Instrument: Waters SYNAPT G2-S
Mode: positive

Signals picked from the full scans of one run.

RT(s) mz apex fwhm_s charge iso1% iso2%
995 136.061 2.3e2 2 - - -
996 133.927 2.6e2 2 - - -
997 279.093 2.3e2 2 - - -
997 229.083 2.1e2 1 - - -
997 149.058 2.1e2 1 - - -
1000 141.982 3.2e2 4 - - -
1000 104.008 2.2e2 2 - - -
1001 369.343 2.7e2 3 - - -
1001 357.165 2.2e2 6 - - -
1001 430.881 2.2e2 1 - - -
1001 137.987 4.2e2 2 - - -
1001 595.309 2.1e2 2 - - -
1002 304.297 2.8e2 1 - - -
1002 115.959 2.7e2 2 - - -
1003 304.296 3.0e2 2 - - -
1003 200.199 2.2e2 4 - - -
1004 97.967 3.8e2 1 - - -
1004 100.956 2.3e2 4 - - -
1005 100.956 2.6e2 5 - - -
1005 170.095 2.2e2 2 - - -
1006 133.928 3.2e2 2 - - -
1006 126.970 2.6e2 2 - - -
1006 115.956 2.6e2 2 - - -
1006 104.008 2.4e2 2 - - -
1008 142.964 2.8e2 2 - - -
1008 171.148 3.0e2 1 - - -
1008 124.086 3.0e2 1 - - -
1009 136.061 2.3e2 1 - - -
1009 357.165 2.3e2 5 1 33 -
1009 314.281 3.8e2 5 - - -
1009 141.982 2.5e2 2 - - -
1009 304.297 2.3e2 5 - - -
1010 357.169 2.5e2 1 - - -
1010 113.963 4.4e2 9 - - -
1011 131.929 2.6e2 4 - - -
1013 133.930 2.3e2 4 - - -
1013 125.985 3.5e2 3 - - -
1013 136.062 2.8e2 2 - - -
1014 304.295 2.1e2 4 - - -
1014 142.965 2.1e2 2 - - -
